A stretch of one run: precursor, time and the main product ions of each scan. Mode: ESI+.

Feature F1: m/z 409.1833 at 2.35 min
strong (>30%): 409.185
medium (5-30%): 123.079 136.064 177.065 181.055 185.045 195.101 209.102 229.130 241.141 251.122 278.163 307.125 359.127

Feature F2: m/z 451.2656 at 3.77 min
strong (>30%): 449.250 451.264
medium (5-30%): 107.088 123.080 137.058 149.098 167.108 191.107 227.133 233.146 251.125 335.184 393.219 435.271

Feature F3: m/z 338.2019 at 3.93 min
strong (>30%): 319.188 338.203
medium (5-30%): 121.068 134.095 163.063 165.109 166.080 167.131 191.149 237.111 249.148 251.076 263.083 318.202

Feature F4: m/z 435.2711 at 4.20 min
strong (>30%): 435.270
medium (5-30%): 147.117 167.068 175.101 198.016 268.131 291.193 335.190 377.229 417.260 418.262 420.245 433.222 433.255

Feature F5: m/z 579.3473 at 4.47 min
strong (>30%): 577.334 579.350
medium (5-30%): 125.089 150.100 171.101 194.087 301.165 309.191 337.194 363.148 363.214 438.204 519.285 521.308

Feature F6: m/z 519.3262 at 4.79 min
strong (>30%): 519.326
medium (5-30%): 105.071 125.097 136.088 139.078 157.092 203.148 245.095 281.155 321.208 334.112 347.226 517.265 517.315

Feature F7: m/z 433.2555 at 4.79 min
strong (>30%): 433.255
medium (5-30%): 93.065 107.084 161.060 172.953 203.078 245.138 252.100 252.135 277.167 307.146 417.261 431.238 431.276

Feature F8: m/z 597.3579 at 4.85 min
strong (>30%): 597.356
medium (5-30%): 125.096 133.102 193.117 199.147 203.138 221.113 228.130 241.100 291.131 353.231 391.206 454.247 595.342

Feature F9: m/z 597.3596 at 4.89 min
strong (>30%): 597.358
medium (5-30%): 127.072 135.079 165.096 184.071 189.118 323.159 351.219 383.081 407.245 409.220 423.200 595.311 595.348

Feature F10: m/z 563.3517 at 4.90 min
strong (>30%): 561.342 563.356
medium (5-30%): 88.046 93.073 107.086 153.052 159.082 207.139 227.132 235.132 236.138 385.262 445.254 505.315

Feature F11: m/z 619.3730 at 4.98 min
strong (>30%): 227.126 475.992 477.989 540.006 558.018
medium (5-30%): 125.992 171.104 189.114 245.140 269.935 351.958 393.967 415.971 617.364

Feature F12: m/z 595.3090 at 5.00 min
strong (>30%): 209.079 407.209 409.220 595.310
medium (5-30%): 127.077 151.108 227.128 237.161 401.220 408.201 409.193 410.226 477.255 593.323

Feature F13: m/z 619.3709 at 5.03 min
strong (>30%): 540.008
medium (5-30%): 269.930 277.177 351.956 373.189 393.972 413.979 415.234 455.990 475.993 477.991 541.003 558.017 619.374

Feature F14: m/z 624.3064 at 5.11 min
strong (>30%): 622.029
medium (5-30%): 209.078 435.199 437.217 477.987 540.007 624.307
weak (<5%): 211.096 393.972 415.965 455.982 475.992 541.003 558.015

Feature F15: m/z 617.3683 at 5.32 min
strong (>30%): 227.127 397.223 415.233
medium (5-30%): 151.109 153.090 171.102 189.111 241.141 245.131 398.222 401.234 416.240 567.316 585.329

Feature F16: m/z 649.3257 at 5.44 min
strong (>30%): 137.133 145.102 153.089 163.111 167.107 184.072 227.123 233.067 249.107 307.118 473.238 646.359 647.410 649.318

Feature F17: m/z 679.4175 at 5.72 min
strong (>30%): 679.416
medium (5-30%): 135.117 147.118 184.076 189.112 227.128 243.175 283.157 368.203 381.170 477.300 676.388 677.374 677.407

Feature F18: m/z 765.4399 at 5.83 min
strong (>30%): 763.418 765.439
medium (5-30%): 107.086 125.097 189.117 227.129 231.099 237.114 247.107 258.282 293.218 297.101 393.168 505.338

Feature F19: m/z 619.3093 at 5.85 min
strong (>30%): 540.005 619.308
medium (5-30%): 189.111 227.126 269.941 287.945 351.962 393.970 413.974 415.970 475.993 477.990 558.012 559.021

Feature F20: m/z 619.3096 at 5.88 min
strong (>30%): 393.968 455.986 540.004 619.312
medium (5-30%): 135.077 227.125 331.950 353.957 413.972 415.972 475.993 477.986 541.009 558.018

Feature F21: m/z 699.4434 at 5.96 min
strong (>30%): 605.425 699.445
medium (5-30%): 121.101 133.088 153.094 165.088 227.118 245.139 383.164 393.236 467.308 600.468 606.428 697.424

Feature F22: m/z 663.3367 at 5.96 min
strong (>30%): 663.339
medium (5-30%): 123.047 147.120 149.098 163.117 184.072 189.119 227.143 249.101 383.249 436.332 473.248 642.443 661.351

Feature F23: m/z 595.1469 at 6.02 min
strong (>30%): 149.024 517.373 577.133 578.137
medium (5-30%): 133.084 150.098 193.051 265.177 333.199 337.203 385.088 518.377 579.138 593.392

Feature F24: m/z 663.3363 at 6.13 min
strong (>30%): 663.334
medium (5-30%): 145.103 245.153 415.236
weak (<5%): 123.082 129.085 149.097 151.075 171.115 183.081 189.113 203.105 222.160 333.192

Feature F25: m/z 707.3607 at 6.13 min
strong (>30%): 707.363
medium (5-30%): 109.101 166.088 173.129 189.110 227.130 267.128 276.216 374.223 383.184 485.317 507.337 605.404 705.420

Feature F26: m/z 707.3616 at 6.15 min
strong (>30%): 707.361
medium (5-30%): 147.105 150.049 155.139 159.080 161.096 227.126 421.248 467.311 483.371 519.328 539.265 601.372 705.377

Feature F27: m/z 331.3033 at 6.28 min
strong (>30%): 254.247
medium (5-30%): 240.266 255.250
weak (<5%): 149.131 219.134 236.113 241.271 254.102 255.180 311.317 312.326

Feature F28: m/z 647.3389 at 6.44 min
strong (>30%): 647.340
medium (5-30%): 171.099 222.151 249.144 251.130 275.198 282.186 317.173 347.096 396.294 409.291 415.224 436.334 645.397

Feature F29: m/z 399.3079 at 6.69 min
strong (>30%): 309.279 399.307
medium (5-30%): 310.280
weak (<5%): 95.084 99.047 105.065 141.088 155.105 175.166 283.266 294.221 296.305 297.297 397.357

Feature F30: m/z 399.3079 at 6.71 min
strong (>30%): 399.307
medium (5-30%): 309.279 310.283
weak (<5%): 79.057 111.115 115.961 149.021 165.112 169.034 245.076 296.182 309.242 345.041 352.722

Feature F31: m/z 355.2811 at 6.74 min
strong (>30%): 355.280
medium (5-30%): 85.098 115.083 139.080 282.276
weak (<5%): 95.084 109.095 231.160 253.087 261.292 293.207 339.341 353.185

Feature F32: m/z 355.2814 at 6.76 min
strong (>30%): 355.281
medium (5-30%): 91.057 97.098 100.074 106.060 109.071 123.117 135.077 175.147 177.164 195.098 245.224 353.200
weak (<5%): 353.356

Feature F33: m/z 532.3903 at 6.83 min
strong (>30%): 311.296 532.387
medium (5-30%): 136.083 137.063 161.127 177.100 187.132 249.178 255.189 259.127 324.102 385.244 409.227 530.362

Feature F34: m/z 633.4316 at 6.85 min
strong (>30%): 633.433
medium (5-30%): 87.058 159.117 167.111 171.117 184.073 267.196 275.036 317.169 377.234 449.228 460.295 503.350 631.424

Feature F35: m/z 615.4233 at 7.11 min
strong (>30%): 615.423
medium (5-30%): 119.086 151.034 166.091 191.105 191.182 194.118 219.184 227.129 241.159 261.154 271.134 275.139 613.401

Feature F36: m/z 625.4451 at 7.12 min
strong (>30%): 622.030 623.030
medium (5-30%): 121.066 173.131 187.115 227.142 229.157 271.193 394.987 419.326 437.339 455.996 477.991 540.005

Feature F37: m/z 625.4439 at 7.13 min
strong (>30%): 622.029 623.033
medium (5-30%): 109.101 121.103 185.116 207.177 229.159 241.157 297.221 413.972 420.333 540.007 623.411 625.441

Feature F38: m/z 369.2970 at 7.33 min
strong (>30%): 369.296
medium (5-30%): 95.088 96.051 97.098 109.103 139.075 143.056 147.111 156.090 185.132 256.303 324.289 324.324 350.205

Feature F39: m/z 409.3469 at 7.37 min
strong (>30%): 409.347
medium (5-30%): 95.086 103.079 145.109 235.966 243.218 267.271 311.299 391.224 407.269

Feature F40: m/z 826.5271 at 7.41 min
strong (>30%): 133.083 177.112 826.527
medium (5-30%): 166.091 184.069 283.178 284.178 333.188 377.211 551.314 657.360 823.565 824.049 824.550

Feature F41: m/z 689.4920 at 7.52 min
strong (>30%): 89.059 133.086 177.112
medium (5-30%): 87.043 131.071 134.092 161.115 221.138 225.261 283.173 333.185 377.216 421.240 687.471

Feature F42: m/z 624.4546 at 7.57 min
strong (>30%): 622.027
medium (5-30%): 89.059 133.086 177.111 177.164 197.074 283.174 333.187 377.210 393.973 540.007 558.018 621.400 622.436

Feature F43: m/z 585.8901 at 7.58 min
strong (>30%): 584.382
medium (5-30%): 569.530 585.884
weak (<5%): 89.060 133.084 134.092 177.113 178.112 213.111 289.163 290.169 465.268 570.538 583.388

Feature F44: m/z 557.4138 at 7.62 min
strong (>30%): 89.059 133.086 177.113
medium (5-30%): 117.090 221.138 239.149 283.172 289.164 331.172 333.188 377.213 399.271 485.349 525.294

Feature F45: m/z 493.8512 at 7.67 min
strong (>30%): 89.059 133.086 177.111 221.139 289.163 333.186 377.219
medium (5-30%): 102.068 283.176 421.245 427.306 441.332 471.326 481.264

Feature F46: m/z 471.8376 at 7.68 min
strong (>30%): 89.061 95.087 107.084 121.101 133.085 135.119 137.132 173.134 177.112 199.151 201.160 333.186 377.216 419.221

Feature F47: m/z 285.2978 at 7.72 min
strong (>30%): 88.077 102.092 109.067 112.089 114.094 116.108 130.119 135.115 136.120 187.107 196.964 240.126 285.300
medium (5-30%): 97.103

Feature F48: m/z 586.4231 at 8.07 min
strong (>30%): 97.065 107.088 111.079 136.041 139.077 159.080 170.085 218.089 223.200 243.216 249.110 284.269 341.134 560.018

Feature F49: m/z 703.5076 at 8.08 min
strong (>30%): 89.059 117.091 133.085 177.112
medium (5-30%): 131.071 135.104 239.148 309.196 333.185 377.217 383.222 421.242 664.429 701.424

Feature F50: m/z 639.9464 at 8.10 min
strong (>30%): 89.060 133.086 177.112
medium (5-30%): 102.067 117.091 131.070 144.078 166.089 221.138 283.174 333.188 377.215 421.241 613.337

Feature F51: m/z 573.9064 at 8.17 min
strong (>30%): 89.059 133.085 177.112 377.213
medium (5-30%): 221.139 283.174 289.160 333.187 419.222 421.243 427.302 463.250 525.288 569.314

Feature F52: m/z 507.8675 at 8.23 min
strong (>30%): 89.059 133.086 177.111 221.138 377.215 481.261
medium (5-30%): 144.078 283.176 289.164 333.188 334.189 419.226 421.239 482.267

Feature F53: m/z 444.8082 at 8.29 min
strong (>30%): 111.123 123.118 124.082 150.139 161.138 196.121 217.158 222.145 246.216 271.107 273.260 279.117 443.276 444.804

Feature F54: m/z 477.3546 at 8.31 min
strong (>30%): 477.354
medium (5-30%): 138.138 149.141 173.103 191.103 219.099 249.181 250.062 306.130 361.199 362.186 475.425

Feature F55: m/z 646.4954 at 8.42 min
strong (>30%): 646.492
medium (5-30%): 157.124 347.218 643.466 644.482
weak (<5%): 125.098 129.051 149.099 305.181 337.214 351.216 357.211 386.246 391.254

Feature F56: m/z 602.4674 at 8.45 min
strong (>30%): 602.469
medium (5-30%): 118.094 133.103 139.111 175.106 275.210 333.210 345.203 393.351 409.342 411.352 531.350 535.392 599.433

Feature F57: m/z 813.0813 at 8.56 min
strong (>30%): 117.091 175.135 233.174
medium (5-30%): 115.074 227.127 251.194 255.156 291.214 371.238 429.284 441.303 561.352 795.529 811.564

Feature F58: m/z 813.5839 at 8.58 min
strong (>30%): 87.037 115.074 117.090 175.134 233.172 291.212 313.195 337.281 389.243 393.303 621.418 679.467 811.540
medium (5-30%): 189.082

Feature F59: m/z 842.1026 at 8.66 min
strong (>30%): 117.090 175.133 233.174
medium (5-30%): 118.097 176.140 234.175 251.168 292.213 349.266 389.253 505.347 533.317 535.395 573.407

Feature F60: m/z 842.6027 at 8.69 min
strong (>30%): 117.091 175.132 233.176
medium (5-30%): 116.077 157.120 233.146 291.216 313.194 389.249 429.277 431.287 517.385 570.714 795.535

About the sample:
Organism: Homo sapiens
Acquired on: maXis
Side: Left
Time: clinic visit
Clinical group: transplant recipients, chronic illness
Extract: methanol 100%
Treatment: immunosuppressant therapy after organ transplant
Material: hand skin swab
Method: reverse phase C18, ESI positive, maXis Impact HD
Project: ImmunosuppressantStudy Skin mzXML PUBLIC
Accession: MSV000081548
